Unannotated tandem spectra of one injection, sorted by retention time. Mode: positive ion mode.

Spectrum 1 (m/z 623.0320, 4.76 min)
mass/charge	rel. int.
289.933	500
331.943	959
351.950	637
393.964	1606
413.972	1177
415.967	927
455.984	1507
457.977	529
475.990	1862
477.985	3117
540.004	8486
541.006	897
558.014	2826
623.032	10000

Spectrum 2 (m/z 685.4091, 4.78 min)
mass/charge	rel. int.
339.182	420
341.198	1249
342.202	280
343.214	295
369.195	10000
370.198	2130
371.208	584

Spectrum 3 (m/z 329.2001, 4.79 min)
mass/charge	rel. int.
93.038	876
105.038	1031
107.055	1276
119.057	2539
121.072	945
131.059	643
133.074	868
145.075	1135
147.091	648
149.071	2649
159.096	698
177.069	10000
178.072	1375
191.086	1951

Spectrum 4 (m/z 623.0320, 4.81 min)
mass/charge	rel. int.
289.929	479
331.943	851
351.952	728
393.964	1511
413.971	956
415.966	1048
455.982	1375
457.977	397
475.989	1594
477.986	2919
540.003	7679
541.006	815
558.015	2534
623.031	10000

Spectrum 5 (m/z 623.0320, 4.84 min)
mass/charge	rel. int.
289.931	475
331.944	880
351.950	722
393.962	1653
413.970	869
415.966	959
455.982	1537
457.980	559
475.990	1661
477.985	2965
540.003	7911
541.009	718
558.015	2578
623.032	10000

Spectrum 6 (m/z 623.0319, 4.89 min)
mass/charge	rel. int.
289.929	603
331.943	877
351.951	643
393.963	1618
413.972	1198
415.964	930
455.983	1598
457.980	487
475.988	1635
477.986	2878
540.004	8184
541.007	939
558.014	2661
623.032	10000

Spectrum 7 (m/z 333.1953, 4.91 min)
mass/charge	rel. int.
93.038	5679
105.039	7905
107.055	8818
119.057	6572
131.059	6040
135.054	6060
145.076	8047
147.055	8154
147.092	5303
149.071	10000
159.094	5601
161.073	9326
165.069	7241
175.090	6084

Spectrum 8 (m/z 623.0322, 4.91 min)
mass/charge	rel. int.
289.930	413
331.942	997
351.951	616
393.963	1622
413.971	1324
415.967	945
455.983	1722
457.977	485
475.989	1865
477.985	3450
540.005	8019
541.008	966
558.016	2750
623.033	10000

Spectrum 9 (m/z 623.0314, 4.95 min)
mass/charge	rel. int.
289.931	623
331.943	977
351.949	608
393.963	1875
413.970	1224
415.966	988
455.983	1387
457.979	540
475.989	1736
477.985	3178
540.004	8961
541.007	979
558.016	2644
623.032	10000

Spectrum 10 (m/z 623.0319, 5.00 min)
mass/charge	rel. int.
289.930	607
331.943	1146
351.952	637
393.963	2040
413.973	1025
415.966	1208
455.982	1619
475.988	1833
477.985	3194
478.983	432
540.004	8842
541.006	1012
558.014	3059
623.032	10000

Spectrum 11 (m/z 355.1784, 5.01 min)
mass/charge	rel. int.
93.038	153
95.053	170
105.039	157
109.036	188
121.073	256
133.073	199
135.055	172
149.071	182
157.079	201
159.056	175
171.093	161
173.109	248
339.185	153
355.178	10000

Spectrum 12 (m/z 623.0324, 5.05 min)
mass/charge	rel. int.
289.929	542
311.936	375
331.943	906
351.950	542
393.963	1564
413.971	811
415.966	980
455.983	1323
475.990	1830
477.986	3088
540.003	8753
541.008	911
558.014	2604
623.032	10000

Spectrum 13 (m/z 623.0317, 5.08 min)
mass/charge	rel. int.
289.930	505
331.943	864
351.950	578
393.962	1640
413.970	1167
415.966	1181
455.981	1710
457.978	492
475.990	1529
477.984	3247
540.004	8265
541.007	935
558.014	2638
623.031	10000

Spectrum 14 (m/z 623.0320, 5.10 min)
mass/charge	rel. int.
289.929	492
331.942	849
351.950	599
393.963	1916
413.970	931
415.966	1162
455.982	1397
457.982	450
475.988	1750
477.985	2967
540.003	7850
541.005	877
558.015	2378
623.032	10000

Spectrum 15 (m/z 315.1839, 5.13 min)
mass/charge	rel. int.
105.040	1702
107.055	2539
119.057	1863
131.058	1836
133.074	1891
135.054	2224
143.059	1565
145.075	1577
157.077	1979
161.073	1492
163.052	10000
171.094	2183
177.069	3523
199.092	1709

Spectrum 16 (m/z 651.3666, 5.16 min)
mass/charge	rel. int.
337.167	10000
338.170	2074
339.183	4714
340.187	725
341.198	679

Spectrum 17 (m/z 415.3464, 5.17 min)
mass/charge	rel. int.
70.029	2031
97.044	504
113.042	451
115.057	10000
116.042	3823
133.071	731
141.040	509
158.057	545
361.312	574
379.323	850
380.309	881
397.335	454
398.320	754
415.347	444

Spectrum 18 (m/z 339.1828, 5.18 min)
mass/charge	rel. int.
93.036	414
121.074	454
123.053	437
131.059	431
145.075	564
147.057	437
147.091	721
159.093	574
169.079	526
187.126	431
195.096	468
197.112	431
337.166	5977
339.183	10000

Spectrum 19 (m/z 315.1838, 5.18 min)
mass/charge	rel. int.
105.039	9995
109.034	8857
119.057	10000
131.059	8750
133.074	9771
135.054	8379
143.060	7061
145.075	8735
149.072	7354
157.077	9619
159.093	7021
161.073	8228
163.052	9785
171.094	6685

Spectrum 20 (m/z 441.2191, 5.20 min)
mass/charge	rel. int.
123.052	629
125.032	1175
135.092	200
149.071	344
159.092	169
165.068	2681
166.071	288
175.052	223
247.078	1636
248.082	270
381.195	5698
382.199	1273
383.204	220
441.219	10000

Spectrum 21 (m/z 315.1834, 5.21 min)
mass/charge	rel. int.
105.039	9238
107.055	7764
119.057	7422
131.058	9058
133.074	8701
135.054	8179
143.060	7886
145.075	9590
147.055	6992
157.077	7710
159.093	8750
161.073	9185
163.052	10000
171.094	6997

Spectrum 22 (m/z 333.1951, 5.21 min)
mass/charge	rel. int.
105.039	6772
107.055	7271
119.057	6069
131.059	5396
133.074	10000
135.054	5962
145.075	6309
147.091	5317
149.071	5942
151.087	6367
157.077	6826
159.093	5903
173.110	5854
175.089	5850

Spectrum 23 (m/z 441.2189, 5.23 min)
mass/charge	rel. int.
93.036	226
123.053	555
125.031	1243
149.071	261
159.093	247
165.068	1984
166.069	316
175.089	231
247.078	2360
248.081	434
381.196	5718
382.199	1416
383.205	192
441.219	10000

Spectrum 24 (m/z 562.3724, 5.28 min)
mass/charge	rel. int.
86.063	172
104.076	6436
105.080	404
132.075	2371
133.078	157
178.085	797
562.372	10000

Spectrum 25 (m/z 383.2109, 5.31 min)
mass/charge	rel. int.
81.036	1313
95.017	516
105.039	522
107.054	421
119.058	530
131.060	415
133.074	370
143.060	333
145.074	626
147.091	388
149.072	816
163.089	320
323.187	858
383.211	10000

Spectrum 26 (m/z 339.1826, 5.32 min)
mass/charge	rel. int.
109.073	320
110.031	341
119.057	464
133.077	453
145.075	458
147.055	299
147.091	345
157.078	456
159.092	464
161.104	333
175.090	312
283.191	301
337.167	445
339.182	10000

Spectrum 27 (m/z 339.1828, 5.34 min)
mass/charge	rel. int.
107.054	1201
110.031	999
131.059	981
133.073	1117
145.073	910
159.091	866
161.108	699
169.078	686
175.090	1218
185.112	778
187.090	752
201.108	686
337.172	858
339.182	10000

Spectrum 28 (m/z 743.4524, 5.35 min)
mass/charge	rel. int.
184.052	1216
339.182	1370
360.208	2988
369.195	1586
371.209	1190
381.194	2018
383.211	10000
384.214	2695
385.223	1801
399.205	1179
722.429	4597
723.428	2625
740.438	4778
741.439	2610

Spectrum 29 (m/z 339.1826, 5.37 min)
mass/charge	rel. int.
81.036	721
93.037	1072
95.016	850
119.055	649
131.058	572
133.075	1048
145.077	568
147.056	556
147.094	895
155.063	746
159.094	512
161.110	629
337.167	1205
339.182	10000

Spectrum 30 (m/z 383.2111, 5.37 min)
mass/charge	rel. int.
79.020	980
81.036	873
95.055	881
105.039	809
121.075	1108
133.039	1195
133.074	944
145.075	900
149.073	845
183.095	821
323.186	1140
325.204	769
339.186	1315
383.211	10000

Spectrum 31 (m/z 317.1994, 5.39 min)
mass/charge	rel. int.
93.038	5908
105.040	9521
107.055	7476
119.057	9561
131.058	7031
133.074	7959
143.059	6387
145.075	10000
147.091	6050
157.077	9014
159.092	8706
161.072	5537
171.094	7271
173.110	5156

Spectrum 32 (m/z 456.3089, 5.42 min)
mass/charge	rel. int.
81.036	740
95.054	613
109.071	520
123.089	1257
137.106	381
150.033	405
168.046	3118
196.149	2229
208.151	1882
250.201	591
264.218	1616
276.218	872
332.284	10000
333.287	2434

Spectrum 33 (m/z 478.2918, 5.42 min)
mass/charge	rel. int.
136.047	424
146.984	834
150.064	514
204.117	251
218.132	1081
219.140	293
354.267	6978
355.271	1769
356.274	263
403.244	2368
404.251	1445
405.250	435
434.237	433
478.291	10000

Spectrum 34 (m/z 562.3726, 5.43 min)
mass/charge	rel. int.
104.076	6221
105.082	270
132.077	1724
175.088	296
177.067	249
316.115	321
339.186	263
366.169	381
404.723	238
405.227	238
406.236	302
434.232	1107
435.228	398
562.372	10000

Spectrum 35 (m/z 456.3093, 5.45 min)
mass/charge	rel. int.
81.035	445
95.053	647
109.071	625
123.089	1541
137.107	479
168.046	2983
196.150	2373
197.152	431
208.150	2126
250.200	693
264.217	1317
276.219	721
332.284	10000
333.288	2698

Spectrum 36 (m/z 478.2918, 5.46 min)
mass/charge	rel. int.
136.045	809
218.134	1451
352.252	2330
354.268	10000
355.270	1801
403.244	2480
404.250	1488
412.273	1025
414.292	1631
416.253	2546
418.269	5396
419.275	1478
476.277	2336
478.292	9355

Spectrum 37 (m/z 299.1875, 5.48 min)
mass/charge	rel. int.
105.040	8525
119.057	10000
131.058	8618
133.074	6235
145.075	9858
147.091	5283
157.076	5752
159.093	7119
171.093	5786
173.110	5864
175.089	6704
183.095	6099
197.113	5361
299.186	5303

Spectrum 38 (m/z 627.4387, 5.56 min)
mass/charge	rel. int.
180.077	501
189.083	798
322.194	1277
322.696	567
323.193	246
325.203	10000
326.206	2158
327.213	311
341.169	451
359.180	584

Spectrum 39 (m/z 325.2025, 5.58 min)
mass/charge	rel. int.
93.038	1746
105.040	2206
119.057	2032
133.074	1892
140.997	1602
145.076	2197
171.071	3379
171.095	1658
173.108	1781
180.076	6553
181.080	1963
189.083	10000
190.086	1637
325.202	9971

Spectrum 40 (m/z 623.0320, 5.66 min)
mass/charge	rel. int.
325.201	412
331.945	796
351.949	590
393.963	1467
413.971	977
415.966	932
455.981	1425
457.978	452
475.989	1606
477.984	3095
540.004	8354
541.006	747
558.014	2393
623.032	10000

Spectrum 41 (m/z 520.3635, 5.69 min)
mass/charge	rel. int.
150.034	271
168.046	1669
336.316	10000
337.319	2659
338.325	323
396.344	322
460.342	276

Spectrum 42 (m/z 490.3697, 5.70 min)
mass/charge	rel. int.
86.063	121
104.076	6035
105.080	388
132.075	2039
133.079	139
490.370	10000

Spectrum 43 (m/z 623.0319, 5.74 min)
mass/charge	rel. int.
252.972	599
289.930	628
331.943	774
351.949	637
393.963	1558
413.969	760
415.966	978
455.981	1535
475.988	1521
477.985	2719
540.003	7861
541.006	660
558.014	2198
623.030	10000

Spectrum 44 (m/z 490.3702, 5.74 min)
mass/charge	rel. int.
95.057	304
104.076	5596
105.080	297
109.071	334
132.075	1848
239.220	960
313.262	2299
314.267	503
355.176	320
356.185	417
432.247	3645
433.182	316
433.250	927
490.371	10000

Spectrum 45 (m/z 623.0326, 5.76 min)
mass/charge	rel. int.
154.987	814
252.972	714
331.942	1074
351.953	665
393.964	1533
413.970	988
415.966	1073
455.984	1350
475.990	1571
477.985	2769
540.005	8005
541.007	869
558.016	2314
623.032	10000

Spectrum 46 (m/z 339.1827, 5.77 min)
mass/charge	rel. int.
105.042	623
107.057	695
119.055	1026
121.075	851
129.042	1000
133.075	728
135.054	617
137.031	1033
151.090	728
159.089	786
161.107	708
163.090	610
337.147	773
339.182	10000

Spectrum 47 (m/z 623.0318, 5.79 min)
mass/charge	rel. int.
154.987	687
252.972	767
331.943	778
351.951	599
393.963	1746
413.969	1035
415.965	985
455.982	1527
475.989	1528
477.985	3169
540.003	7723
541.005	1017
558.015	2476
623.032	10000

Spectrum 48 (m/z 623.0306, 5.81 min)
mass/charge	rel. int.
154.986	480
289.929	561
331.943	869
351.951	493
393.963	1874
413.968	1189
415.964	1112
455.982	1570
475.988	1526
477.985	2951
540.004	8417
541.007	839
558.016	2832
623.032	10000

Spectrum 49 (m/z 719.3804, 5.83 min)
mass/charge	rel. int.
343.177	3352
355.180	8359
357.194	3684
369.160	4153
371.174	10000
372.178	3652
373.189	5264
387.170	4446
389.186	4001
403.166	3875
403.200	6416
405.175	4446
717.370	7241
719.381	9497

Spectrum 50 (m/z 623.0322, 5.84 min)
mass/charge	rel. int.
289.930	704
331.943	907
351.950	828
393.964	2139
413.971	1563
415.967	1174
455.983	1999
457.977	579
475.991	2312
477.986	3744
540.004	9275
541.006	1080
558.015	2950
623.032	10000

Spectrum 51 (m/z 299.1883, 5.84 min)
mass/charge	rel. int.
105.040	6265
107.055	8208
119.057	7036
131.059	7837
133.074	7339
143.059	5542
145.075	5093
149.071	5479
157.076	5493
159.094	6621
169.077	4211
175.089	10000
185.112	4619
189.106	5376

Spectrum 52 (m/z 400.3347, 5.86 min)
mass/charge	rel. int.
84.995	10000
95.053	424
105.038	465
109.072	579
133.075	487
144.076	1456
145.077	671
157.075	851
211.129	455
239.221	692
341.258	1573
365.315	465
383.324	548
400.335	8374

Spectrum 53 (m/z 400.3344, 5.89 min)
mass/charge	rel. int.
84.926	234
84.995	10000
86.000	731
95.055	235
109.072	287
144.077	764
145.077	301
183.097	289
197.109	320
239.221	451
240.225	272
341.257	1594
365.308	269
400.334	7026

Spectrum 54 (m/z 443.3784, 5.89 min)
mass/charge	rel. int.
70.029	1820
115.058	10000
116.042	3298
121.073	556
133.071	954
141.041	818
158.058	602
389.346	404
407.360	1085
408.343	969
425.366	799
426.355	1042
427.357	399
443.384	1094

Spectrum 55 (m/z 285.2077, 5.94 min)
mass/charge	rel. int.
93.038	6113
105.039	6533
107.056	8120
119.058	6670
121.072	5371
131.059	5879
133.074	5996
145.075	8579
157.077	5410
159.093	10000
171.095	7036
173.111	5278
175.090	5215
183.095	5483

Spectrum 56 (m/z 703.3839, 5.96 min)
mass/charge	rel. int.
339.180	1830
343.177	3762
353.166	1819
355.177	7778
357.195	2051
369.158	2871
371.174	9395
372.179	2903
373.188	5386
387.170	4094
389.184	6509
405.181	1973
701.370	5693
703.381	10000

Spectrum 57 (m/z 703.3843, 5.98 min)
mass/charge	rel. int.
339.181	2094
343.177	2026
355.178	6631
357.192	2147
369.162	2654
370.164	1901
371.174	9355
372.178	2195
373.188	4294
387.170	4893
387.244	4106
389.185	5381
701.368	6899
703.381	10000

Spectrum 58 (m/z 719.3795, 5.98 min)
mass/charge	rel. int.
339.182	2915
355.177	6479
356.183	3130
357.194	3845
369.157	4150
371.174	7998
373.191	4141
387.170	4050
387.243	4351
389.183	3345
403.164	3008
405.182	3464
717.397	6084
719.383	10000

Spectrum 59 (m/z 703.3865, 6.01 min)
mass/charge	rel. int.
339.180	2095
353.161	2080
355.178	6450
356.182	2126
357.195	1685
369.161	2639
371.174	8398
372.176	2469
373.189	4375
387.169	3257
387.242	4226
389.185	4143
701.368	6265
703.383	10000

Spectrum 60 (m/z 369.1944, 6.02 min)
mass/charge	rel. int.
107.054	1377
117.042	1039
119.057	1975
131.060	960
145.073	1125
146.080	873
147.090	850
159.096	1031
227.087	1149
283.249	1660
296.312	1802
326.331	1439
367.218	811
369.195	10000

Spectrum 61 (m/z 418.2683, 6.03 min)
mass/charge	rel. int.
136.047	225
150.064	545
155.984	126
171.010	128
198.035	191
212.054	164
218.133	2203
219.139	553
286.201	396
354.267	4246
355.271	1057
356.277	145
403.244	355
418.268	10000

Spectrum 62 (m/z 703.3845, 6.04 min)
mass/charge	rel. int.
325.130	2496
343.178	3142
353.163	2484
355.178	7183
356.182	1703
357.194	2371
369.158	1892
371.174	9224
372.178	2024
373.190	4419
387.169	4136
389.184	4253
701.372	5718
703.385	10000

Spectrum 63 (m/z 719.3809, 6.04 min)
mass/charge	rel. int.
343.177	1674
355.179	5303
357.194	1782
369.160	2581
371.175	5273
373.187	1790
387.170	3311
389.186	2051
405.180	1542
418.268	10000
419.272	2588
717.369	3477
717.398	3860
719.385	6777

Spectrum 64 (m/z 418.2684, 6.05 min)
mass/charge	rel. int.
136.047	217
150.064	793
155.985	208
171.010	177
198.035	172
212.052	150
218.133	2369
219.139	688
286.201	354
354.268	4563
355.270	939
356.275	154
403.245	425
418.268	10000

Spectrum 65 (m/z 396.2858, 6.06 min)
mass/charge	rel. int.
81.035	667
95.053	1057
107.055	558
108.018	4619
109.072	903
121.073	605
123.089	1945
196.149	1707
208.151	2052
250.200	524
264.217	1545
276.217	770
332.284	10000
333.288	2052

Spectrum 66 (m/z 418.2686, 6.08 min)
mass/charge	rel. int.
119.059	197
150.065	641
198.035	385
218.133	2659
219.139	544
266.106	163
281.127	148
286.203	456
287.203	208
354.267	3879
355.270	1060
381.192	132
403.245	332
418.268	10000

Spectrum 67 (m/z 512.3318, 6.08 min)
mass/charge	rel. int.
71.050	1493
75.009	1903
85.068	1718
88.006	4954
98.953	10000
106.019	3970
154.986	9189
172.998	4880
185.995	1848
210.033	1925
324.313	1648
327.315	3760
407.284	2129
425.295	3950

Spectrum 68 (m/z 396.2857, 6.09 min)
mass/charge	rel. int.
95.052	995
108.017	4590
109.070	1405
121.072	1427
123.088	2981
133.073	1116
145.074	1060
201.143	953
208.150	3914
264.218	1666
276.222	1017
332.284	10000
333.285	3411
353.202	1045

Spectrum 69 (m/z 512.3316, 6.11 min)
mass/charge	rel. int.
75.009	1547
85.068	1808
88.006	5928
98.953	10000
106.020	3057
154.986	7563
172.999	4797
185.995	1710
306.301	1785
324.314	3049
327.314	3589
402.256	1799
425.294	2986
478.325	2585

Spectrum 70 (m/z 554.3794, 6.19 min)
mass/charge	rel. int.
86.063	1121
104.077	5547
105.079	504
124.973	1896
181.005	2871
184.053	2393
224.086	900
240.082	5063
241.087	525
258.095	10000
259.098	1310
286.090	244
520.373	5225
521.377	1554

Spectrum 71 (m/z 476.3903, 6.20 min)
mass/charge	rel. int.
74.025	656
116.042	554
188.070	301
344.342	10000
345.346	2781
346.349	418
368.343	463
386.355	873
387.363	267
440.368	782
441.370	221
458.379	504
476.389	1102

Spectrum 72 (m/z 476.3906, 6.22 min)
mass/charge	rel. int.
74.026	627
116.041	551
129.975	334
144.040	414
188.070	353
344.342	10000
345.346	2676
346.351	355
368.341	537
386.353	1031
440.371	683
458.377	576
473.341	345
476.390	1318

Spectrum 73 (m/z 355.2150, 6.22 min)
mass/charge	rel. int.
81.036	175
105.036	334
107.053	215
109.074	177
119.056	284
133.076	355
161.068	219
173.110	200
175.088	213
185.109	173
339.132	171
353.161	265
353.198	1504
355.215	10000

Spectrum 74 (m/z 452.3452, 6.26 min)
mass/charge	rel. int.
107.991	401
108.975	427
126.004	829
134.993	415
164.025	813
165.007	561
182.036	1010
280.287	447
358.277	456
376.290	2710
377.292	524
432.318	10000
433.322	2209
434.332	1559

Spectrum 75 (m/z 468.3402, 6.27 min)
mass/charge	rel. int.
98.953	635
154.986	659
172.998	237
294.303	10000
295.306	1990
312.314	2590
313.319	562
392.284	612
448.313	533
466.324	995

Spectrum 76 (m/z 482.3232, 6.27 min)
mass/charge	rel. int.
136.048	514
150.065	264
206.132	317
220.149	430
358.299	3477
359.303	1010
360.310	334
407.275	239
418.323	2820
419.326	768
422.299	10000
423.303	2817
424.300	681
482.323	6587

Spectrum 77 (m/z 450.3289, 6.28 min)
mass/charge	rel. int.
107.992	377
108.975	635
126.003	594
146.995	323
164.024	840
165.009	330
182.036	717
280.286	491
358.279	319
376.289	2827
377.292	599
432.318	10000
433.321	3000
434.329	1090

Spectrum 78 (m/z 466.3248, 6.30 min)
mass/charge	rel. int.
84.047	228
98.953	222
154.986	565
294.303	10000
295.306	2627
296.310	224
312.314	2529
313.318	634
392.285	626
448.314	557
466.325	820

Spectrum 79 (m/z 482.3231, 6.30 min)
mass/charge	rel. int.
136.048	1016
150.064	478
206.132	494
220.151	437
312.316	351
358.300	4097
359.304	1122
360.314	484
418.322	2598
419.326	768
422.300	10000
423.304	3035
424.297	707
482.323	5928

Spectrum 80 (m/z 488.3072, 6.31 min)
mass/charge	rel. int.
120.937	448
145.970	364
176.970	3513
194.984	607
294.302	241
365.297	462
427.253	649
445.263	10000
446.267	2170
447.276	1100
462.233	219
488.308	503

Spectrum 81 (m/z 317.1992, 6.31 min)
mass/charge	rel. int.
105.039	9390
107.055	7480
119.057	10000
133.075	8887
135.054	6274
143.060	7822
145.076	7310
147.055	7515
147.091	7163
149.072	9062
157.077	6626
159.094	7583
161.072	8721
171.095	7300

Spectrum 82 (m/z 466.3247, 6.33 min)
mass/charge	rel. int.
154.986	647
294.303	10000
295.306	2532
312.315	2347
313.317	622
392.285	555
448.312	591
463.240	416
464.233	733
466.324	814

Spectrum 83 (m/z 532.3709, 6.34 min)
mass/charge	rel. int.
86.063	371
104.076	2330
146.957	526
473.296	10000
474.300	2642
475.301	363
492.379	212
532.372	1505

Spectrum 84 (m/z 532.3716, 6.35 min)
mass/charge	rel. int.
86.063	430
104.076	2366
146.957	623
473.296	10000
474.299	2737
475.302	370
532.372	1393

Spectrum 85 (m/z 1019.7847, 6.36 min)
mass/charge	rel. int.
104.076	1514
510.389	10000
511.393	2625
512.396	450
532.371	324
1019.784	1227

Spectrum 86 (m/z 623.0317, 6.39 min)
mass/charge	rel. int.
289.928	494
331.944	867
351.951	747
393.963	1707
413.969	1195
415.965	896
455.981	1479
457.977	528
475.991	1609
477.985	3031
540.004	8233
541.006	1026
558.014	2471
623.031	10000

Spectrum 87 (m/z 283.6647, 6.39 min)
mass/charge	rel. int.
107.055	7061
121.073	4365
133.075	4712
145.077	5640
149.071	4429
157.077	4688
159.093	4907
171.094	3884
173.110	4187
175.090	10000
185.112	4263
211.131	6089
227.161	5786
267.195	6294

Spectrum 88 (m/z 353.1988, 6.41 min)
mass/charge	rel. int.
95.054	354
105.036	301
109.035	284
121.074	298
135.054	390
145.076	292
173.110	303
187.063	276
187.088	248
189.108	284
201.021	345
213.044	248
230.123	315
353.199	10000

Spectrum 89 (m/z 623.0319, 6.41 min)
mass/charge	rel. int.
289.929	459
331.945	744
351.952	604
393.963	1656
413.969	853
415.967	908
455.982	1326
457.977	464
475.989	1466
477.985	2769
540.004	7736
541.007	883
558.014	2605
623.031	10000

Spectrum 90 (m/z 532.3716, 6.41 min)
mass/charge	rel. int.
86.063	382
104.076	2291
146.956	616
471.272	231
473.296	10000
474.299	2379
475.300	482
532.377	2225

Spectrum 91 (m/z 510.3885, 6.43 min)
mass/charge	rel. int.
86.063	1329
98.953	207
104.076	10000
105.080	500
124.972	2214
166.041	394
184.052	7373
185.054	375
510.389	5854

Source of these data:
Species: Sarcophyton glaucum
Acquired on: maXis
Study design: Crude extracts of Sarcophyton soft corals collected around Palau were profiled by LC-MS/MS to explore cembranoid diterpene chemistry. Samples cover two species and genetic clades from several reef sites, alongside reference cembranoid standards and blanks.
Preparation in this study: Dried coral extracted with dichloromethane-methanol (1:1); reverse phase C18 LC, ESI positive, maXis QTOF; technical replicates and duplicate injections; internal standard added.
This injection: latitude and longitude as deposited: 7.54 N, 134.47 E; setting: West Channel; method: C18 reverse phase, ESI positive, maXis; extract: dichloromethane-methanol (1:1); material: soft coral crude extract; strain: S. glaucum clade D
Dataset: Sarcophyton coral samples from Palau
Accession: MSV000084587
